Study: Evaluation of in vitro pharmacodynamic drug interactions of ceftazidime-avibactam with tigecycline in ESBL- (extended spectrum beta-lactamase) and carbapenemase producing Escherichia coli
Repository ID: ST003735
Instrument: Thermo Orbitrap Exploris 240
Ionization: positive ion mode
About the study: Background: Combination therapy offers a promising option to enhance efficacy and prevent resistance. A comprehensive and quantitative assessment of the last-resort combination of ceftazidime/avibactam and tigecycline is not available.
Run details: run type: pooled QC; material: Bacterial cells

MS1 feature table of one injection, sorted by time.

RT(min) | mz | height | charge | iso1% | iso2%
6.74 | 305.1129 | 1.4e6 | - | - | -
6.74 | 116.0525 | 9.8e5 | - | - | -
6.74 | 483.1692 | 6.7e5 | - | - | -
6.75 | 198.1236 | 4.1e6 | 1 | 10 | -
6.75 | 484.2872 | 2.8e6 | 1 | 27 | -
6.75 | 116.0530 | 2.5e6 | - | - | -
6.75 | 350.1703 | 8.9e5 | - | - | -
6.75 | 516.3022 | 5.8e5 | - | - | -
6.77 | 181.0970 | 1.4e6 | - | - | -
6.77 | 116.0868 | 1.2e6 | - | - | -
6.77 | 74.0784 | 7.7e5 | - | - | -
6.77 | 499.2772 | 6.3e5 | - | - | -
6.78 | 431.2498 | 8.8e5 | - | - | -
6.78 | 375.2235 | 7.1e5 | - | - | -
6.80 | 260.1603 | 3.2e6 | - | - | -
6.80 | 535.2268 | 1.5e6 | 1 | 26 | -
6.80 | 399.1083 | 1.2e6 | - | - | -
6.80 | 514.1714 | 9.3e5 | - | - | -
6.80 | 282.1420 | 9.0e5 | - | - | -
6.80 | 131.0814 | 6.0e5 | - | - | -
6.81 | 228.1453 | 4.6e6 | 1 | 16 | -
6.81 | 292.1653 | 4.5e6 | 1 | 15 | -
6.81 | 461.2601 | 4.4e6 | 1 | 22 | -
6.81 | 498.2750 | 4.2e6 | - | - | -
6.81 | 519.2530 | 3.1e6 | 1 | 26 | -
6.81 | 275.2075 | 2.9e6 | - | - | -
6.81 | 330.2021 | 2.9e6 | - | - | -
6.81 | 200.1140 | 2.4e6 | - | - | -
6.81 | 376.1898 | 1.7e6 | - | - | -
6.81 | 171.1127 | 1.0e6 | - | - | -
6.81 | 199.1439 | 9.2e5 | - | - | -
6.81 | 296.1578 | 7.0e5 | - | - | -
6.81 | 516.2179 | 6.8e5 | - | - | -
6.81 | 144.1018 | 5.2e5 | - | - | -
6.83 | 274.1760 | 4.8e6 | 1 | 16 | -
6.83 | 116.0658 | 4.0e6 | - | - | -
6.83 | 116.0745 | 4.0e6 | - | - | -
6.83 | 116.0754 | 1.9e6 | - | - | -
6.83 | 570.3238 | 7.3e5 | - | - | -
6.83 | 651.3703 | 7.0e5 | - | - | -
6.83 | 555.3131 | 6.8e5 | - | - | -
6.83 | 568.3085 | 5.7e5 | - | - | -
6.83 | 171.1491 | 5.4e5 | - | - | -
6.85 | 116.0776 | 1.7e6 | - | - | -
6.85 | 633.3814 | 6.0e5 | - | - | -
6.85 | 574.3439 | 5.9e5 | - | - | -
6.86 | 116.0872 | 4.2e6 | - | - | -
6.86 | 286.2122 | 3.0e6 | 1 | 21 | -
6.86 | 365.1792 | 1.9e6 | - | - | -
6.86 | 412.1898 | 1.2e6 | - | - | -
6.86 | 228.4183 | 1.1e6 | - | - | -
6.86 | 417.2341 | 1.0e6 | - | - | -
6.86 | 70.0730 | 8.1e5 | - | - | -
6.86 | 70.0670 | 5.9e5 | - | - | -
6.86 | 303.1312 | 5.3e5 | - | - | -
6.88 | 185.1647 | 2.2e6 | - | - | -
6.88 | 475.2758 | 1.4e6 | - | - | -
6.88 | 74.0784 | 1.1e6 | - | - | -
6.88 | 361.2095 | 1.0e6 | - | - | -
6.88 | 182.0810 | 9.3e5 | - | - | -
6.88 | 71.0620 | 8.6e5 | - | - | -
6.88 | 247.1286 | 6.5e5 | - | - | -
6.88 | 142.0861 | 5.1e5 | - | - | -
6.88 | 757.3736 | 5.0e5 | - | - | -
6.89 | 424.2074 | 6.1e6 | 1 | 25 | -
6.89 | 640.3541 | 5.5e6 | 1 | 35 | -
6.89 | 117.0674 | 5.0e6 | - | - | -
6.89 | 741.3995 | 4.6e6 | 1 | 46 | -
6.89 | 398.1684 | 4.5e6 | 1 | 19 | 7
6.89 | 213.1596 | 4.1e6 | - | - | -
6.89 | 702.4023 | 3.8e6 | 1 | 39 | -
6.89 | 143.1177 | 2.2e6 | - | - | -
6.89 | 677.3492 | 1.0e6 | - | - | -
6.89 | 381.1532 | 9.3e5 | - | - | -
6.89 | 645.4175 | 7.3e5 | - | - | -
6.89 | 724.3843 | 6.1e5 | - | - | -
6.89 | 561.2913 | 5.2e5 | - | - | -
6.91 | 318.1445 | 5.6e6 | 1 | 19 | -
6.91 | 572.3283 | 3.0e6 | 1 | 32 | -
6.91 | 312.1664 | 1.1e6 | - | - | -
6.91 | 746.4281 | 9.6e5 | - | - | -
6.91 | 517.2976 | 9.3e5 | - | - | -
6.91 | 68.0494 | 8.3e5 | - | - | -
6.91 | 228.4158 | 7.4e5 | - | - | -
6.91 | 148.0603 | 7.4e5 | - | - | -
6.91 | 675.3913 | 5.0e5 | - | - | -
6.92 | 717.4019 | 6.4e6 | 1 | 36 | -
6.92 | 121.0871 | 6.3e6 | - | - | -
6.92 | 458.1917 | 3.5e6 | 1 | 25 | -
6.92 | 739.3843 | 1.3e6 | - | - | -
6.92 | 116.0624 | 1.3e6 | - | - | -
6.94 | 715.3861 | 6.3e6 | 1 | 30 | -
6.94 | 380.1789 | 6.0e6 | 1 | 17 | -
6.94 | 396.1529 | 2.3e6 | - | - | -
6.94 | 570.3123 | 1.9e6 | - | - | -
6.94 | 700.3864 | 1.8e6 | - | - | -
6.94 | 744.4128 | 1.4e6 | - | - | -
6.94 | 271.1287 | 1.4e6 | - | - | -
6.94 | 515.2814 | 9.2e5 | - | - | -
6.94 | 399.2348 | 9.2e5 | - | - | -
